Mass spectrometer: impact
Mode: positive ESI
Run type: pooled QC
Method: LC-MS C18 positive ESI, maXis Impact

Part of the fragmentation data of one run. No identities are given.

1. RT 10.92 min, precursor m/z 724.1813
> 20 %: 99.0852; 115.0789; 117.0943; 157.1249; 175.1358; 186.1267; 215.1470; 233.1760; 313.2008; 331.2106; 351.2264; 371.2412; 380.2460; 389.2508; 409.2677; 409.7679; 429.2856; 438.2893; 438.7909; 447.2929; 467.3088; 467.8128; 496.3306; 496.8322; 505.3356; 525.3541; 525.8517; 554.3738; 554.8727; 563.3762; 583.3962; 621.4180; 622.4217; 679.4592; 680.4649; 721.1640

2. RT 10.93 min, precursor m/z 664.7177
> 20 %: 87.0470; 99.0850; 117.0942; 186.1244; 226.9524; 351.2265; 380.2453; 389.2497; 405.2479; 409.2705; 417.2639; 438.2861; 438.7878; 447.2954; 460.3035; 467.3101; 489.3223; 496.3291; 496.8398; 525.3542; 525.8549; 533.3494; 547.3715; 554.3702; 554.8757; 562.3672; 583.3962; 661.4573

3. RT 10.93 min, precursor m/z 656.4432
> 20 %: 656.4403 | ≤ 20 %: 99.0852; 117.0940; 133.0905; 175.1352; 226.9545; 374.2243; 395.7489; 409.2677; 417.2617; 439.2790; 447.2888; 453.2894; 461.2983; 475.3045; 482.3168; 490.3135; 496.3281; 504.3292; 505.3348; 511.3369; 548.3527; 554.3740; 562.3729; 563.3730; 569.3796; 577.3809; 583.3934; 598.3971; 598.8984; 621.4069; 641.4200; 651.4398; 654.4303

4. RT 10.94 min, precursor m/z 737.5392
> 20 %: 117.0948; 157.1264; 175.1359; 186.1269; 233.1781; 373.2371; 375.2359; 380.2509; 389.2495; 402.2597; 409.2691; 431.2812; 431.7833; 433.2773; 438.2894; 438.7878; 447.2955; 460.3014; 460.7997; 467.3102; 489.3204; 489.8262; 491.3180; 496.3297; 505.3356; 518.3431; 525.3502; 525.8542; 547.3627; 549.3622; 563.3754; 607.4027; 621.4174; 665.4434; 679.4594; 723.4811

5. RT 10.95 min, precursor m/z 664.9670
> 20 %: 90.9809; 117.0952; 157.1262; 158.9680; 175.1358; 226.9548; 380.2444; 389.2531; 409.2679; 409.7731; 438.2919; 439.2860; 467.3131; 467.8075; 496.3326; 504.3268; 505.3375; 525.3520; 526.3427; 547.3608; 554.3694; 563.3738; 583.3918; 583.8962; 621.4146; 641.4374; 662.4427; 663.4441

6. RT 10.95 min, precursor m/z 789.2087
> 20 %: 789.2072 | ≤ 20 %: 81.0361; 99.0849; 117.0945; 165.1050; 175.1362; 226.9545; 351.2270; 417.2711; 446.2845; 467.3122; 467.8120; 475.3071; 496.3302; 504.3277; 504.8378; 505.3333; 533.3466; 554.3806; 562.3726; 563.3807; 569.3832; 591.3931; 620.4119; 621.4191; 679.4557; 725.4912; 725.8337; 737.5060; 740.1792; 740.5114; 740.8419; 741.1803; 753.4895; 786.0233; 787.0416

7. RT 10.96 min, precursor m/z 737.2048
> 20 %: 117.0950; 157.1081; 175.1362; 226.9522; 233.1777; 373.2387; 375.2394; 380.2481; 389.2520; 402.2614; 409.2681; 431.2809; 433.2767; 438.2909; 447.2951; 460.3016; 467.3111; 467.8152; 489.3217; 489.8256; 491.3197; 496.3321; 505.3347; 518.3422; 518.8422; 525.3531; 547.3654; 549.3567; 554.3709; 563.3771; 607.4028; 621.4216; 665.4424; 679.4615; 723.4877; 735.4499

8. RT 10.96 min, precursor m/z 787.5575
> 20 %: 115.0779; 117.0941; 157.1260; 175.1362; 186.1273; 226.9561; 233.1749; 389.2516; 409.2702; 417.2624; 431.2805; 438.2873; 446.2875; 447.2915; 463.2941; 467.3152; 475.8093; 496.3345; 504.3282; 505.3329; 521.3273; 533.3528; 562.3706; 637.4102; 679.4604; 695.4538; 725.8349; 737.5051; 740.1733; 740.5135; 740.8401; 753.4990; 784.2026; 784.5342; 785.5168; 786.0143

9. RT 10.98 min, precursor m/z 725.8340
> 20 %: 725.8340 | ≤ 20 %: 99.0847; 117.0946; 157.1067; 175.1364; 186.1269; 233.1775; 313.2010; 331.2104; 351.2271; 371.2436; 380.2467; 380.7488; 389.2521; 409.2682; 409.7704; 438.2890; 438.7911; 447.2941; 467.3105; 467.8118; 496.3299; 496.8324; 505.3345; 525.3517; 525.8534; 554.3740; 554.8739; 563.3768; 564.3818; 583.3955; 583.8960; 612.4179; 621.4180; 679.4611; 680.4635

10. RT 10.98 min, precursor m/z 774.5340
> 20 %: 774.5334 | ≤ 20 %: 99.0851; 117.0952; 157.1255; 175.1373; 186.1266; 226.9554; 389.2475; 395.2541; 409.2682; 419.2618; 424.2732; 424.7785; 438.2884; 438.7920; 447.2963; 453.2930; 467.3086; 467.8160; 477.3026; 482.3156; 496.3297; 511.3350; 525.3489; 540.3541; 563.3794; 569.3802; 569.8804; 679.4648; 725.4975; 725.8337; 726.1707; 726.5017; 737.5069; 755.1813; 767.5085

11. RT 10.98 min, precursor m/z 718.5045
> 20 %: 99.0845; 108.0891; 115.0794; 117.0946; 157.1257; 175.1355; 186.1275; 233.1760; 313.1990; 331.2130; 351.2270; 380.2468; 389.2519; 409.2670; 409.7683; 438.2893; 447.2935; 467.3111; 467.8115; 496.3317; 496.8347; 505.3367; 525.3519; 554.3716; 563.3768; 583.3929; 621.4211; 679.4600; 680.4651; 714.9807; 715.2310 | ≤ 20 %: 157.1071; 371.2438; 506.3391; 564.3784; 715.4867

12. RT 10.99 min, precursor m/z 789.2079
> 20 %: 789.2075 | ≤ 20 %: 99.0845; 117.0953; 157.1091; 157.1253; 175.1352; 186.1268; 226.9533; 233.1762; 388.2450; 389.2532; 409.2726; 417.2677; 431.2775; 438.2873; 446.2874; 447.2922; 463.2893; 467.3118; 475.3073; 496.3311; 496.8311; 504.3291; 504.8282; 525.3564; 533.3511; 540.8552; 621.4233; 637.4150; 679.4577; 725.4946; 725.8384; 737.5062; 740.1747; 740.5162; 786.0170

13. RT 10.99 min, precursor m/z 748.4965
> 20 %: 725.4976; 725.8326; 726.1685; 726.5037; 744.8434; 745.1792; 745.5157 | ≤ 20 %: 726.8365; 727.1786; 745.8489; 746.1809

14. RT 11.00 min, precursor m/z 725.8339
> 20 %: 725.8337 | ≤ 20 %: 99.0849; 117.0945; 157.1070; 157.1259; 175.1357; 186.1263; 233.1763; 313.2006; 331.2101; 351.2268; 371.2421; 380.2471; 380.7501; 389.2514; 409.2682; 409.7698; 438.2897; 438.7914; 447.2927; 448.2981; 467.3102; 467.8130; 496.3308; 496.8335; 505.3348; 525.3517; 525.8542; 554.3735; 554.8740; 563.3748; 583.3939; 621.4199; 622.4203; 679.4593; 680.4636

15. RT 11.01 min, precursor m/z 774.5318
> 20 %: 774.5333 | ≤ 20 %: 99.0857; 117.0948; 186.1261; 226.9536; 361.2174; 366.2302; 395.2513; 409.2682; 424.2755; 438.2917; 447.2931; 453.2927; 453.8047; 467.3131; 477.3101; 482.3162; 496.3324; 505.3342; 511.3333; 511.8408; 525.3527; 540.3575; 563.3760; 569.3751; 583.3935; 598.3964; 621.4210; 679.4595; 709.4675; 725.4994; 725.8327; 726.1712; 726.5081; 737.4980; 767.5206

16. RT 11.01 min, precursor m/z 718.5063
> 20 %: 99.0850; 108.0892; 115.0794; 117.0942; 157.1064; 157.1260; 175.1352; 186.1272; 233.1762; 313.2014; 331.2085; 351.2268; 380.2482; 389.2523; 409.2687; 409.7685; 438.2898; 438.7911; 447.2957; 448.2985; 467.3111; 467.8113; 496.3336; 496.8312; 505.3354; 506.3390; 525.3519; 554.3747; 554.8776; 563.3796; 583.3949; 621.4210; 679.4601; 714.9792; 715.2327; 715.4802

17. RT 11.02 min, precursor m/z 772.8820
> 20 %: 117.0942; 175.1342; 226.9516; 233.1744; 366.2349; 395.2544; 419.2608; 438.2884; 447.2963; 453.2929; 467.3068; 477.3033; 482.3151; 482.8164; 505.3365; 511.3365; 540.3511; 563.3777; 651.4216; 679.4592; 709.4692; 725.5015; 725.8332; 726.1650; 726.5021; 737.4989; 767.5135; 769.5255 | ≤ 20 %: 157.1234; 380.2449; 389.2499; 395.7519; 424.2777; 424.7763; 569.3805; 726.8337

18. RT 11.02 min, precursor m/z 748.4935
> 20 %: 725.5012; 725.8333; 726.1697; 726.5037; 744.8431; 745.1785; 745.5140; 745.8475 | ≤ 20 %: 726.8351; 727.1738; 744.4931; 746.1822; 746.5190

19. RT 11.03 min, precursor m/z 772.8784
> 20 %: 99.0838; 115.0789; 117.0946; 157.1251; 175.1354; 226.9534; 233.1753; 313.1982; 395.2580; 409.2663; 419.2628; 424.2741; 438.2910; 447.2924; 467.3107; 467.8097; 477.3053; 482.3157; 496.3331; 505.3303; 511.3387; 511.8387; 540.3584; 563.3784; 569.3802; 621.4201; 651.4321; 679.4675; 725.5012; 725.8321; 726.1684; 726.5019; 737.4979 | ≤ 20 %: 424.7784; 535.3489; 770.5245

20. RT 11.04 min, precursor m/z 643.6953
> 20 %: 117.0953; 226.9531; 322.2077; 409.2690; 432.2699; 438.7841; 467.3118; 468.3018; 491.3229; 496.3283; 497.3271; 511.3337; 512.3226; 518.3385; 526.3434; 548.3570; 640.4125; 640.9124; 641.4230; 641.6795; 641.9339 | ≤ 20 %: 133.0887; 363.2068; 373.2383; 424.2776; 439.2776; 489.3217; 490.3116; 540.3524; 617.4054

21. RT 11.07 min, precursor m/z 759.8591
> 20 %: 759.8557 | ≤ 20 %: 99.0858; 117.0952; 175.1362; 186.1250; 226.9534; 380.2504; 389.2537; 402.2590; 409.2667; 409.7650; 431.2801; 433.2770; 438.2924; 438.7932; 447.2926; 460.3034; 460.8052; 467.3057; 467.8117; 489.3233; 496.3282; 518.3438; 547.3648; 563.3771; 621.4217; 665.4462; 679.4623; 723.4957; 737.4995; 740.1803; 740.5133; 740.8513; 756.5002; 756.9929; 758.0082

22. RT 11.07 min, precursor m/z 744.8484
> 20 %: 725.5009; 725.8345; 726.1676; 741.1793; 744.8462 | ≤ 20 %: 87.0489; 117.0949; 175.1348; 186.1272; 233.1799; 331.2120; 380.2467; 389.2513; 409.2683; 409.7714; 438.2893; 438.7921; 447.2941; 467.3065; 467.8137; 496.3332; 505.3392; 525.3489; 525.8485; 554.3723; 563.3762; 621.4167; 679.4636; 680.4627; 725.7405; 726.5077; 726.8403; 737.5038; 738.5117; 740.8463; 741.5089

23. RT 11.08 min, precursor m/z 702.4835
> 20 %: 87.0484; 117.0945; 158.9649; 175.1366; 226.9522; 233.1778; 362.9286; 395.2518; 431.2857; 461.2942; 467.3123; 468.2966; 482.3203; 482.8155; 490.3129; 496.3284; 505.3361; 525.8571; 548.3595; 577.3713; 584.3964; 592.3834; 612.4115; 635.4250; 679.4631; 698.9587; 699.4528; 699.9598; 700.2124; 700.4670; 700.7234; 700.9767; 702.4822

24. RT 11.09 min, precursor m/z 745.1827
> 20 %: 725.5012; 725.8334; 726.1669; 745.1813 | ≤ 20 %: 87.0486; 117.0952; 157.1083; 175.1364; 186.1270; 215.1507; 313.1986; 380.2487; 389.2531; 409.2663; 409.7708; 438.2873; 438.7933; 447.2938; 467.3110; 467.8112; 496.3340; 496.8336; 505.3335; 525.3563; 525.8585; 554.3712; 563.3722; 621.4154; 679.4599; 703.9673; 726.5053; 726.8375; 737.5055; 741.5110; 743.0066; 743.2532

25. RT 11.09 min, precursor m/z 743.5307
> 20 %: 725.5010; 725.8327; 740.1754; 740.5094; 740.8441; 741.1788 | ≤ 20 %: 87.0499; 117.0944; 175.1355; 186.1270; 351.2301; 380.2483; 389.2531; 409.2674; 409.7687; 438.2934; 447.2925; 467.3098; 467.8099; 496.3336; 496.8354; 505.3361; 525.3527; 525.8501; 554.3719; 563.3789; 621.4164; 679.4600; 680.4642; 726.1661; 726.5009; 737.5009; 741.5143; 741.8461

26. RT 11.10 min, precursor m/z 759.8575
> 20 %: 759.8577 | ≤ 20 %: 99.0846; 117.0942; 157.1280; 175.1347; 313.1992; 373.2434; 375.2373; 380.2490; 389.2518; 402.2582; 409.2665; 431.2824; 433.2790; 438.2883; 447.2919; 460.3026; 467.3101; 489.3218; 491.3179; 496.3320; 496.8350; 505.3286; 518.3458; 525.3507; 547.3640; 576.3880; 583.3896; 621.4184; 679.4612; 723.4852; 737.5077; 740.1839; 740.5125; 756.4931; 756.9902

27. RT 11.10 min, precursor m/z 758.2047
> 20 %: 117.0942; 157.1241; 175.1350; 226.9543; 233.1783; 375.2357; 380.2503; 389.2532; 402.2594; 409.2652; 431.2822; 433.2811; 438.2901; 447.2962; 460.3017; 467.3110; 489.3221; 489.8291; 491.3252; 496.3367; 505.3363; 518.3466; 525.3496; 554.3748; 563.3781; 621.4180; 665.4431; 679.4580; 723.4883; 737.5059; 740.1725; 740.5106; 754.5106; 754.8520; 755.1846; 756.4929

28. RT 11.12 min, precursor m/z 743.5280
> 20 %: 725.4990; 725.8324; 726.1710; 740.1755; 740.5092; 740.8437; 741.1743 | ≤ 20 %: 87.0483; 117.0944; 157.1069; 175.1355; 186.1264; 233.1779; 331.2143; 380.2516; 389.2526; 409.2697; 438.2873; 447.2938; 467.3119; 467.8158; 496.3299; 496.8309; 505.3356; 525.3504; 525.8540; 554.3713; 563.3807; 583.3973; 621.4161; 679.4594; 726.5017; 737.5017; 738.5042; 741.5060; 741.8375

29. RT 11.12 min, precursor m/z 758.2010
> 20 %: 99.0844; 115.0786; 117.0950; 157.1246; 175.1365; 186.1274; 233.1768; 244.1675; 375.2385; 380.2498; 389.2536; 402.2635; 409.2696; 409.7735; 431.2831; 433.2763; 438.2877; 447.2966; 460.3044; 467.3120; 489.3223; 491.3213; 496.3350; 505.3350; 518.3458; 547.3633; 549.3611; 554.3714; 605.4089; 665.4465; 679.4615; 723.4941; 737.5062; 740.1808; 755.1795; 756.4941

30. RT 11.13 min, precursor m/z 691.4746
> 20 %: 117.0961; 133.0913; 175.1352; 216.9250; 226.9556; 389.2525; 409.2689; 429.2845; 431.2824; 438.2920; 447.2791; 455.2982; 467.3109; 467.8140; 496.3312; 525.3457; 554.3754; 554.8765; 562.3672; 563.3734; 583.3921; 583.9000; 584.3900; 612.4147; 613.9154; 656.1965; 670.9545; 671.2044; 679.4604; 688.4557; 689.2212; 689.4510; 691.4658

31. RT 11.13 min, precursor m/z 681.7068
> 20 %: 681.7085 | ≤ 20 %: 117.0961; 133.0901; 226.9539; 313.2008; 388.2462; 417.2685; 424.2816; 432.2808; 432.7678; 446.2820; 447.2895; 449.2734; 453.2994; 454.2838; 460.2966; 467.3008; 497.3090; 526.3421; 534.3569; 554.3745; 555.3671; 584.3742; 591.3829; 613.4004; 649.4429; 666.9324; 667.4451; 678.2086; 678.4475; 678.7071; 679.4561

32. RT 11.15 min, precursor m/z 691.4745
> 20 %: 115.0788; 117.0952; 175.1339; 216.9222; 226.9536; 233.1767; 380.2419; 410.2663; 424.2722; 438.2919; 467.3079; 467.8062; 496.3250; 497.3148; 504.3262; 505.3387; 525.3522; 525.8463; 533.3558; 554.3729; 554.8696; 555.3749; 563.3715; 583.3932; 670.9484; 671.4496; 679.4586; 689.2006; 689.4579

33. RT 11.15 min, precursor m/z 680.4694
> 20 %: 117.0944; 157.1271; 158.9686; 175.1376; 388.2488; 417.2658; 424.2763; 438.2894; 595.3690; 620.4125; 676.9636; 677.2128; 677.4055; 677.4581; 677.9514; 678.2067; 678.4518; 678.7133; 678.9504 | ≤ 20 %: 405.2409; 432.2732; 439.2835; 439.7810; 475.8021; 504.3261; 507.3301; 526.3298; 540.3568; 555.8725; 565.3528; 570.3625; 628.4221; 635.4069; 677.7262

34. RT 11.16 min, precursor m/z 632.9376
> 20 %: 90.9818; 158.9680; 226.9539; 380.2419; 438.2905; 467.3108; 631.4029 | ≤ 20 %: 175.0405; 175.1375; 374.2382; 388.2457; 409.2787; 417.2725; 419.2660; 432.2729; 461.2888; 490.8195; 496.3305; 505.3429; 510.3178; 518.3405; 525.3538; 525.8651; 583.3967; 629.4437; 630.9250

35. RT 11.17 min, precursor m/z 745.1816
> 20 %: 745.1815 | ≤ 20 %: 117.0945; 157.1072; 157.1247; 175.1356; 186.1272; 351.2249; 371.2418; 380.2495; 380.7489; 389.2535; 409.2687; 409.7678; 438.2904; 438.7897; 447.2932; 467.3115; 467.8123; 496.3310; 496.8328; 505.3347; 525.3554; 525.8531; 554.3754; 554.8770; 563.3771; 583.3954; 621.4169; 679.4611; 680.4647; 725.5006; 725.8328; 726.1680; 737.5049; 738.5063; 743.5071

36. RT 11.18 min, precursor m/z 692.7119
> 20 %: 692.7151 | ≤ 20 %: 117.0932; 133.0894; 175.1347; 186.1262; 226.9527; 313.1952; 373.2379; 409.2706; 431.2736; 438.2852; 439.2852; 447.2920; 453.2964; 467.3086; 482.3140; 496.3344; 504.3322; 505.3323; 518.3395; 525.3528; 554.3732; 583.3925; 583.9021; 584.3904; 606.4042; 612.4183; 612.9171; 656.4443; 679.4523; 689.4484; 690.4615

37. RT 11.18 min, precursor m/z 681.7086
> 20 %: 681.7091 | ≤ 20 %: 117.0940; 359.2215; 395.2525; 409.2674; 410.2557; 438.2867; 440.2726; 453.2947; 455.3040; 460.3030; 461.2943; 467.3098; 475.3097; 482.3052; 489.3181; 504.3255; 533.3578; 555.3637; 562.3693; 577.3818; 591.3891; 606.4052; 613.3981; 627.4295; 651.4362; 665.9542; 666.2138; 667.4443; 677.9610; 678.2060; 678.4158; 678.4459; 678.9586; 679.4577

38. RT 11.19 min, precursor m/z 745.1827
> 20 %: 745.1811 | ≤ 20 %: 99.0842; 117.0950; 157.1079; 157.1255; 175.1355; 186.1263; 351.2271; 380.2470; 380.7498; 389.2530; 409.2690; 409.7700; 438.2887; 438.7879; 447.2929; 467.3092; 467.8115; 496.3289; 496.8325; 505.3337; 525.3531; 525.8549; 554.3755; 554.8782; 563.3754; 583.3936; 612.4163; 621.4185; 679.4611; 680.4651; 725.5009; 725.8342; 726.1669; 737.5021; 738.5079

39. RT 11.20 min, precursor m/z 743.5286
> 20 %: 117.0947; 175.1360; 186.1274; 233.1764; 380.2463; 389.2526; 409.2702; 409.7746; 429.2813; 438.2897; 438.7887; 447.2941; 467.3112; 467.8151; 496.3309; 496.8322; 505.3360; 525.3516; 525.8538; 554.3703; 554.8740; 563.3765; 583.3923; 583.8976; 621.4212; 679.4638; 680.4673; 725.4977; 725.8361; 737.5043; 738.5049; 740.1759; 740.2491; 740.5056; 740.7503; 740.8478

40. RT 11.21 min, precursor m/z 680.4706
> 20 %: 117.0952; 226.9518; 438.2906; 621.4199; 677.2159; 677.4089; 677.4611; 677.9536; 678.2022; 678.4199 | ≤ 20 %: 81.0366; 175.1353; 389.2505; 396.2446; 446.2702; 446.7921; 447.2910; 460.3065; 467.3097; 468.3012; 482.8204; 489.3236; 496.3435; 497.3334; 503.3294; 511.3433; 540.3579; 541.3436; 555.3581; 599.3993; 605.4021; 651.4274; 653.4102; 666.2034; 677.7183
